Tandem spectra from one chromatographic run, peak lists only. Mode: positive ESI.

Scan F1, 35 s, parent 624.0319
**other peaks (up to 25%)** 540.0042, 477.9874, 558.0154, 393.9694, 455.9861, 624.0316, 475.9929, 415.9715, 331.9531
**main peaks (over 25%)** 622.0283

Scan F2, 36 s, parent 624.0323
**other peaks (up to 25%)** 540.0046, 477.9880, 558.0148, 393.9693, 475.9915, 624.0313, 455.9858, 331.9518, 413.9755, 415.9717
**main peaks (over 25%)** 622.0284

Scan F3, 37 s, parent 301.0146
**other peaks (up to 25%)** 108.0679, 204.0309, 223.0558, 187.0922, 219.0424, 107.0603, 222.0596, 159.0767, 206.0286, 170.0691, 169.0640, 184.0754, 158.0695, 205.0338, 129.1079
**main peaks (over 25%)** 186.0890, 221.0583, 185.0811

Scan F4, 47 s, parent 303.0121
**other peaks (up to 25%)** 223.0562, 107.0596, 187.0922, 222.0621, 204.0298, 219.0431, 169.0632, 206.0274, 170.0689, 143.0599, 114.0315, 272.0621, 111.0435, 205.0335
**main peaks (over 25%)** 186.0884, 185.0812, 221.0582, 108.0675

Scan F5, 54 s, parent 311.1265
**other peaks (up to 25%)** 234.0633, 198.0948, 188.0568, 159.0632, 206.0984, 281.0933, 282.1012, 299.1042, 283.1000, 186.0220, 206.0704, 192.1216, 308.1184
**main peaks (over 25%)** 198.0436, 216.0521, 114.0903, 152.0367, 170.0474

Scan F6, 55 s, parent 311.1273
**other peaks (up to 25%)** 234.0648, 281.0933, 199.0437, 153.0462, 282.0969, 186.0205, 204.0325, 217.0558
**main peaks (over 25%)** 216.0538, 198.0435, 188.0586, 170.0469, 152.0374, 159.0601, 299.1042, 114.0911, 198.0946, 150.0561

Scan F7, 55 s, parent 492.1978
**other peaks (up to 25%)** 301.1404, 304.1423, 173.0471, 191.0583, 284.1334, 380.1190
**main peaks (over 25%)** 172.0435, 190.0541, 285.1275, 208.0641, 302.0518, 283.1322, 379.1130, 303.1375, 284.0415, 397.1237, 266.0321, 265.1225

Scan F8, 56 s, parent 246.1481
**other peaks (up to 25%)** 114.0916, 133.0656, 96.0815, 206.0700, 199.1134, 171.0520, 153.0707, 189.0609, 174.0404, 153.0439, 114.1114
**main peaks (over 25%)** 151.0753, 136.0728, 170.0484, 160.0806, 152.0378, 188.0580, 142.0710

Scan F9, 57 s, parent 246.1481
**other peaks (up to 25%)** 206.0675, 114.0907, 199.1117, 133.0657, 171.0519, 189.0582, 168.0320, 96.0812, 153.0713, 154.0849, 115.0945
**main peaks (over 25%)** 136.0727, 151.0749, 170.0478, 142.0696, 188.0590, 152.0385, 160.0807

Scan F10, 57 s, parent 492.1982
**other peaks (up to 25%)** 170.0475, 152.0371, 191.0575, 284.1320, 303.0532
**main peaks (over 25%)** 190.0542, 172.0436, 285.1280, 302.0510, 208.0657, 303.1377, 283.1327, 284.0403, 379.1140, 266.0300, 397.1271, 265.1218, 301.1422

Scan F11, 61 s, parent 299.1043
**other peaks (up to 25%)** 114.0939, 142.0727, 136.0621, 299.1030, 186.0194, 170.0482, 281.0920, 158.0231, 188.0581, 198.0169, 202.0696, 152.0780, 158.0018
**main peaks (over 25%)** 151.0734, 160.0812, 152.0392, 133.0670, 199.1128

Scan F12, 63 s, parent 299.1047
**other peaks (up to 25%)** 133.0616, 142.0720, 219.0156, 299.1042, 234.0276, 231.0166, 130.0511, 213.0112, 249.0221, 186.0242, 136.0558, 199.1135
**main peaks (over 25%)** 151.0752, 160.0822, 170.0480, 114.0914, 152.0391, 188.0606

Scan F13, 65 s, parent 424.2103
**other peaks (up to 25%)** 311.1266, 199.0465, 170.0489, 217.0575, 329.1363, 188.0595, 152.0378, 312.1315, 235.0681, 218.0577
**main peaks (over 25%)** 198.0430, 216.0538, 234.0640

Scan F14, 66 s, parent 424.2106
**other peaks (up to 25%)** 217.0567, 188.0593, 170.0473, 199.0470, 329.1373, 152.0367, 312.1290, 218.0552, 283.1328, 309.1077
**main peaks (over 25%)** 198.0432, 216.0537, 234.0640, 311.1265

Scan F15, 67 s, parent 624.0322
**other peaks (up to 25%)** 540.0045, 477.9876, 558.0146, 475.9926, 393.9699, 455.9868, 624.0322, 541.0068, 415.9725
**main peaks (over 25%)** 622.0287

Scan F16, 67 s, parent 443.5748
**other peaks (up to 25%)** 188.0339, 302.1107
**main peaks (over 25%)** 300.1078, 299.1048, 282.0977, 301.1055, 232.0281, 233.0393, 215.0327, 214.0168, 281.0921, 283.0944, 251.0564, 170.0274, 152.0364, 189.0354, 303.1046, 305.1138

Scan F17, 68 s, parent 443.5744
**other peaks (up to 25%)** 328.1106, 170.0247, 286.1011, 329.1134, 170.0464, 251.0579, 206.0686, 232.0823
**main peaks (over 25%)** 300.1070, 299.1025, 214.0154, 233.0406, 215.0294, 282.0977, 283.0956, 301.1065, 281.0929, 136.0742

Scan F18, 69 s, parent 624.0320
**other peaks (up to 25%)** 540.0037, 477.9884, 558.0156, 393.9710, 624.0298, 475.9913, 455.9847, 413.9770, 331.9525, 415.9733, 541.0076
**main peaks (over 25%)** 622.0285

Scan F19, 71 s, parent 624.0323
**other peaks (up to 25%)** 540.0049, 477.9875, 558.0158, 393.9692, 475.9916, 455.9862, 541.0073, 413.9747, 624.0325, 415.9713
**main peaks (over 25%)** 622.0291

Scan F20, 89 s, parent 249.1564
**other peaks (up to 25%)** 146.0568, 115.9606, 113.9663, 97.0644, 131.0025, 146.1073, 152.9173, 147.0589, 139.0021, 198.9309, 142.0251, 232.9946, 188.1443, 208.1299, 203.9328, 119.0156, 133.9671
**main peaks (over 25%)** 136.0737

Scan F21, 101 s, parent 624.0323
**other peaks (up to 25%)** 540.0048, 477.9880, 558.0156, 393.9690, 475.9921, 413.9754, 455.9864, 624.0305, 415.9710, 331.9531
**main peaks (over 25%)** 622.0289

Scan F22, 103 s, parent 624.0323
**other peaks (up to 25%)** 540.0049, 477.9872, 558.0151, 393.9703, 455.9871, 475.9926, 415.9702, 624.0313, 331.9517, 413.9753
**main peaks (over 25%)** 622.0285

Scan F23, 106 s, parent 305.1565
**other peaks (up to 25%)** 170.0469, 255.8677, 259.2396, 93.9332, 246.0278, 97.9949, 188.0544, 201.9167, 227.8860, 303.1833, 242.0376, 136.0904, 153.0919, 167.1080, 119.0265, 223.8620, 146.9905
**main peaks (over 25%)** 305.1555

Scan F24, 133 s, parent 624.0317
**other peaks (up to 25%)** 540.0054, 477.9883, 558.0142, 475.9926, 393.9689, 455.9858, 413.9750, 624.0306, 415.9713
**main peaks (over 25%)** 622.0289

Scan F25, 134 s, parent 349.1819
**other peaks (up to 25%)** 173.1280, 129.1014, 226.0801, 214.1236, 99.0585, 272.1385, 143.9911, 112.0848, 125.0361, 260.1142, 141.0014, 303.8726, 325.0905, 192.0719, 201.1258, 194.0328, 167.0387
**main peaks (over 25%)** 349.1824

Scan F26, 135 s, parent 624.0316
**other peaks (up to 25%)** 540.0052, 477.9872, 558.0155, 393.9694, 475.9929, 624.0311, 413.9743, 455.9851, 415.9709
**main peaks (over 25%)** 622.0284

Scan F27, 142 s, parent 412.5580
**other peaks (up to 25%)** 187.1064, 336.1171, 221.0923, 276.1545, 279.0954, 130.0865, 384.2575, 119.0488, 256.1671, 185.1269, 183.1129, 243.1810, 240.1350
**main peaks (over 25%)** 136.0753, 193.0967, 155.1181, 129.1023, 258.1443

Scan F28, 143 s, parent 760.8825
**other peaks (up to 25%)** 408.2244, 213.0856, 541.2977, 612.3336, 241.0822, 360.1389, 259.0928, 195.0760, 343.1311, 546.2943, 311.1707, 316.1130, 258.1432
**main peaks (over 25%)** 342.1284, 413.1652, 240.1334, 444.2430, 169.0960

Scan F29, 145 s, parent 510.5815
**other peaks (up to 25%)** 365.1896, 266.1253, 287.1345, 102.0556, 173.0924, 436.2274, 227.1009, 129.0668, 493.2473
**main peaks (over 25%)** 136.0752, 110.0716, 175.1185, 488.2811, 417.2446, 158.0908, 201.0857, 337.1966, 209.1024

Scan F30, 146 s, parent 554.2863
**other peaks (up to 25%)** 336.1186, 143.0804, 258.1443, 279.0967, 129.1018, 221.0928, 375.2210, 147.1122, 158.1379, 327.2015, 214.1129, 169.0970
**main peaks (over 25%)** 157.1325, 185.1287, 256.1649, 193.0966, 276.1513, 136.0751

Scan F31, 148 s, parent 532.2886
**other peaks (up to 25%)** 287.1432, 173.1321, 146.0624, 201.0759, 191.0664, 185.1289, 186.1224, 226.1516, 116.0690, 174.0586, 198.0824, 141.1045
**main peaks (over 25%)** 532.2877, 129.1013, 175.1174, 158.0933, 229.1287, 342.2122

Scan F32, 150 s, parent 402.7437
**other peaks (up to 25%)** 201.1229, 128.1060, 174.1313, 214.1171, 272.1605, 198.1239, 255.1413, 354.2142, 374.2047, 208.1074, 186.1246, 139.0865, 187.1071, 168.1116, 400.2552
**main peaks (over 25%)** 173.1278, 129.1019, 216.1335

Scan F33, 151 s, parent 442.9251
**other peaks (up to 25%)** 215.1384, 181.1331, 147.1110, 345.1938, 169.1323, 171.0761, 316.1974, 182.1277, 130.0853, 141.1014, 257.1608
**main peaks (over 25%)** 344.1910, 217.0810, 189.0858, 248.1593, 330.1643, 441.2437, 129.1014

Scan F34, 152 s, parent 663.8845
**other peaks (up to 25%)** 492.2857, 155.0791, 143.1191, 361.2434, 474.3261, 655.8690, 187.1071, 242.1111, 102.0550, 212.1405, 197.1276, 511.2553
**main peaks (over 25%)** 129.1018, 248.1590, 663.8815, 147.1133, 294.1806, 309.1555

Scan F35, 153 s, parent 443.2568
**other peaks (up to 25%)** 136.0742, 262.1358, 197.1264, 187.1036, 215.1349
**main peaks (over 25%)** 344.1867, 129.0995, 217.0781, 143.1146, 183.1461, 189.0830, 147.1106, 130.0827, 248.1581, 330.1602, 441.2359, 298.1371, 361.2415

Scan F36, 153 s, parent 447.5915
**main peaks (over 25%)** 129.1000, 358.2004, 217.0779, 155.0806, 330.1622, 259.1137, 159.0899, 248.1567, 189.0818, 147.1088, 171.1085, 201.1249, 359.2052, 169.1305, 249.1226, 257.1561, 242.1423, 197.1247

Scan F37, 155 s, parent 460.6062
**other peaks (up to 25%)** 276.1619, 311.1644, 232.0849, 170.0924, 110.0682, 131.0792, 339.1913, 201.1205
**main peaks (over 25%)** 129.0996, 141.0616, 120.0802, 198.0847, 155.0785, 159.0756, 136.0733, 147.1105, 183.1454, 185.1252

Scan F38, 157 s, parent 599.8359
**main peaks (over 25%)** 492.2890, 155.0817, 248.1604, 413.2016, 169.1333, 492.7930, 443.7646, 313.1557, 330.1644, 127.0858, 217.0808, 141.0650, 526.2846, 395.1929, 498.2920, 198.0855, 212.1365, 240.1006

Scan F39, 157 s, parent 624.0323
**other peaks (up to 25%)** 540.0049, 477.9869, 558.0155, 393.9697, 455.9861, 475.9918, 415.9704
**main peaks (over 25%)** 622.0281

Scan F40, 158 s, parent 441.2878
**other peaks (up to 25%)** 147.1105, 225.1193, 172.1041, 131.1166, 284.1937, 143.1149, 412.2528, 129.1004, 281.1580, 136.0746, 208.0960, 213.1584, 242.1483
**main peaks (over 25%)** 244.1624, 200.1004, 299.1684, 171.1106, 155.0790

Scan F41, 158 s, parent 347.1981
**other peaks (up to 25%)** 129.1033, 201.1169, 178.0092, 225.0837, 136.0868, 209.0953, 213.1119, 110.0704, 345.2167, 120.0806, 128.0152, 233.0633, 130.0496, 130.0655, 155.9690, 177.0001, 155.0197
**main peaks (over 25%)** 347.1992

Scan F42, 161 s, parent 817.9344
**other peaks (up to 25%)** 414.1754, 241.0802, 169.0975, 355.2420, 445.2367, 211.1432, 102.0609, 603.3640
**main peaks (over 25%)** 342.1288, 413.1657, 444.2448, 612.3323, 282.1778, 183.1467, 343.1292, 431.1756, 213.0878, 360.1377

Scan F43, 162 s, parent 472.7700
**other peaks (up to 25%)** 175.1176, 199.1083, 156.0092, 155.0836, 203.1038, 248.1585, 359.1922, 242.1607, 171.1115, 181.0993, 428.2595
**main peaks (over 25%)** 120.0813, 147.1099, 233.1638, 129.1001, 121.0861, 169.1326, 282.1441

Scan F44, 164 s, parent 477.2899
**other peaks (up to 25%)** 147.1086, 256.1229, 129.0987, 218.1436, 187.0646, 331.2206, 307.6709, 127.0832, 156.0042, 369.2035, 468.2307, 355.1504, 200.1762
**main peaks (over 25%)** 199.1743, 284.1150, 155.0765, 227.1685, 397.1956

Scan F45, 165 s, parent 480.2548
**other peaks (up to 25%)** 331.2195, 397.1967, 130.0845, 256.1226, 369.1994, 300.1452, 398.1968, 147.1079, 218.1412, 358.9770, 254.1386, 159.0715
**main peaks (over 25%)** 284.1149, 199.1748, 155.0758, 227.1678, 285.1163, 307.6700

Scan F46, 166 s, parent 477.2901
**other peaks (up to 25%)** 397.1976, 256.1169, 156.0044, 200.1776, 468.2313, 257.1318, 150.0556, 331.2286
**main peaks (over 25%)** 155.0760, 199.1740, 284.1148, 227.1679, 279.1119, 218.1439, 129.0977, 147.1069, 369.1994, 300.1449

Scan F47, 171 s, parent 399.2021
**other peaks (up to 25%)** 309.1288, 397.1830, 263.0806
**main peaks (over 25%)** 267.1194, 115.9614, 399.2027, 207.1004, 183.0652, 211.0914, 227.0340, 208.1064, 165.0518, 227.0578, 207.0392, 255.1565, 313.9468, 209.0813, 125.1108

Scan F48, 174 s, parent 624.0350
**other peaks (up to 25%)** 540.0082, 477.9889, 558.0181, 455.9882, 475.9935, 393.9729, 415.9717, 624.0345, 331.9543, 413.9785
**main peaks (over 25%)** 622.0319

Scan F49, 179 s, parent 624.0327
**other peaks (up to 25%)** 540.0051, 477.9881, 558.0154, 475.9925, 393.9703, 455.9861, 413.9761, 624.0313, 415.9695
**main peaks (over 25%)** 622.0284

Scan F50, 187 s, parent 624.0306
**other peaks (up to 25%)** 540.0052, 477.9879, 558.0148, 475.9911, 393.9682, 415.9717, 331.9523, 455.9872, 624.0324, 413.9752
**main peaks (over 25%)** 622.0284

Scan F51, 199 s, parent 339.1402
**other peaks (up to 25%)** 114.0872, 220.1658, 188.0873, 208.1014, 255.0799, 169.1004, 337.2037, 152.0510, 193.0859, 153.0871, 179.0390, 200.0008, 271.9802, 123.1231, 196.0455, 141.0038
**main peaks (over 25%)** 209.0770, 121.0630

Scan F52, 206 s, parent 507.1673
**other peaks (up to 25%)** 314.0612, 301.0833, 376.1113, 300.0821, 226.0464, 134.0677, 328.0778, 372.0598, 244.0576
**main peaks (over 25%)** 133.0647, 225.0424, 243.0528, 207.0319, 189.0214, 375.1096, 339.0887, 282.0689, 357.0984

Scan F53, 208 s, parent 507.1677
**other peaks (up to 25%)** 329.0717, 357.0996, 339.0912, 180.0057, 340.0893, 300.1464, 217.9945, 48.0069, 447.1669, 361.1099
**main peaks (over 25%)** 225.0427, 207.0326, 189.0212, 133.0643, 243.0549, 134.0677, 375.1084, 282.0658

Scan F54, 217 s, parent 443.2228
**other peaks (up to 25%)** 255.1534, 165.0539, 359.2450, 164.0871, 183.0636, 145.1000, 238.1548, 123.0407, 266.8511, 105.0751, 223.1013, 279.1602, 195.0753
**main peaks (over 25%)** 237.1448, 119.0851, 149.0589, 313.1642, 133.0615

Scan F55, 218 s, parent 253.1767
**other peaks (up to 25%)** 186.0216, 177.1290, 193.0870, 199.0629, 145.0991, 159.1143, 121.0694, 179.1107, 125.0583, 98.9760, 151.0598, 137.1009, 58.9593, 111.0455, 167.0079, 117.9598, 214.8974
**main peaks (over 25%)** 253.1763

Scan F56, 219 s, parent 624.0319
**other peaks (up to 25%)** 540.0048, 477.9886, 558.0151, 393.9682, 475.9916, 455.9854, 624.0316, 413.9749, 331.9530
**main peaks (over 25%)** 622.0287

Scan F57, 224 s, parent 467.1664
**other peaks (up to 25%)** 139.0078, 323.2224, 465.2895, 158.1405, 125.0206, 157.0500, 197.0460, 335.0066, 335.2725, 152.0370, 273.1025, 123.0415, 217.0329, 111.0100, 191.0842, 259.0318, 223.1352
**main peaks (over 25%)** 467.1620

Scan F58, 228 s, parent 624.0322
**other peaks (up to 25%)** 540.0041, 477.9876, 558.0172, 393.9697, 455.9854, 475.9927, 331.9518, 624.0334, 415.9706, 413.9751
**main peaks (over 25%)** 622.0286

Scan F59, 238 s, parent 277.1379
**other peaks (up to 25%)** 133.0642, 152.9454, 99.9855, 188.9642, 197.8901, 166.0725, 183.0395, 242.0384, 193.9008, 109.0489, 163.0178, 183.0678, 193.0934, 103.0537, 202.0504, 123.0755, 139.0500
**main peaks (over 25%)** 277.1380

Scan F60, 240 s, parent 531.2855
**other peaks (up to 25%)** 278.1437, 341.3270, 279.1545, 255.1979, 253.0494, 385.1822, 141.9812, 298.0555, 262.9500, 458.6558, 329.1316, 270.1052, 304.0358, 360.9437, 159.0099, 352.0862, 120.9698
**main peaks (over 25%)** 277.1371

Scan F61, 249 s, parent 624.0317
**other peaks (up to 25%)** 540.0040, 477.9881, 558.0147, 475.9929, 413.9748, 393.9691, 624.0314, 455.9867, 415.9713
**main peaks (over 25%)** 622.0288

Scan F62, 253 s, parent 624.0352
**other peaks (up to 25%)** 540.0050, 477.9878, 393.9686, 558.0147, 475.9930, 455.9848, 624.0306, 331.9535, 413.9761
**main peaks (over 25%)** 622.0286

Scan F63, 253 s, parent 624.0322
**other peaks (up to 25%)** 540.0038, 477.9884, 558.0151, 393.9697, 475.9930, 455.9867, 624.0302, 415.9710, 413.9766, 289.9428
**main peaks (over 25%)** 622.0287

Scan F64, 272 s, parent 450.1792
**other peaks (up to 25%)** 371.0898, 251.1018, 203.0257, 223.1311, 239.0535, 316.1110, 194.2185, 134.0681, 133.0995, 245.0375, 330.9552, 319.1861, 221.0376, 226.1611
**main peaks (over 25%)** 133.0656, 297.1299, 435.1744, 219.1729

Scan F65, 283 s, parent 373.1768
**other peaks (up to 25%)** 147.1208, 331.9504, 149.0195, 251.9214, 123.1195, 229.9330, 345.9515, 105.0724, 193.9665, 361.2498, 147.0870, 311.1860, 213.0309, 231.1597
**main peaks (over 25%)** 175.0164, 317.1136, 231.0767, 215.0924

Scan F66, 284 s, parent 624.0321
**other peaks (up to 25%)** 540.0049, 477.9882, 558.0155, 393.9696, 455.9848, 624.0322, 475.9922, 413.9752, 415.9715
**main peaks (over 25%)** 622.0286

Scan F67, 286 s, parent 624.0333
**other peaks (up to 25%)** 540.0057, 477.9879, 558.0143, 393.9697, 475.9915, 331.9514, 455.9874, 289.9429, 415.9707, 624.0331
**main peaks (over 25%)** 622.0287

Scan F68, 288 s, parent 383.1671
**other peaks (up to 25%)** 275.0654, 159.0073, 381.2986, 164.0795, 193.0290, 183.0669, 327.2373, 137.1290, 371.1586, 179.0790, 197.0766, 231.0795, 120.0915, 194.9421, 307.1823, 332.2147
**main peaks (over 25%)** 175.0138, 331.1291

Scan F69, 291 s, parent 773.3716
**other peaks (up to 25%)** 332.1297, 388.1914, 275.0655, 175.0123, 333.1318, 231.0754, 276.0723, 389.1966, 437.1812
**main peaks (over 25%)** 331.1275, 387.1878

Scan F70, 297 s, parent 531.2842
**other peaks (up to 25%)** 133.0674, 263.1321, 120.0911, 135.0828, 107.0874, 111.0458, 118.0888, 129.0564
**main peaks (over 25%)** 119.0883

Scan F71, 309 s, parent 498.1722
**other peaks (up to 25%)** 424.1855, 452.1875, 285.0607, 455.2071, 135.1148, 312.2672, 186.0793, 424.8223, 311.2544, 168.0063, 151.0747, 413.0764, 141.9733
**main peaks (over 25%)** 184.0713, 185.0739, 423.1751, 451.1749, 107.0829

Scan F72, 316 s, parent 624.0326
**other peaks (up to 25%)** 540.0059, 477.9880, 558.0151, 393.9693, 475.9924, 624.0306, 455.9856, 541.0089, 331.9515
**main peaks (over 25%)** 622.0283

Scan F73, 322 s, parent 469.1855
**other peaks (up to 25%)** 284.1882, 111.1170, 171.0526, 429.0077, 123.0402, 332.1319, 184.0724, 260.8557, 313.1601, 202.0104, 335.1491, 288.9395, 328.0113, 280.1513, 183.0510, 329.1716, 331.2051
**main peaks (over 25%)** 469.1862

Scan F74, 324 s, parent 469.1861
**other peaks (up to 25%)** 293.1813, 141.9899, 403.8726, 169.0902, 292.0122, 337.0148, 224.1093, 110.0676, 352.0269, 109.8841, 171.0577, 275.1268, 343.0960, 117.0098, 221.1079, 373.8100, 311.0325
**main peaks (over 25%)** 469.1862

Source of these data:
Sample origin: Homo sapiens
Mass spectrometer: maXis
Study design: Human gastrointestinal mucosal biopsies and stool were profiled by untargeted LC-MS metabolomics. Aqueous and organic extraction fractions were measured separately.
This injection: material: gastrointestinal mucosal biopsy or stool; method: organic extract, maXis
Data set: Human dataset
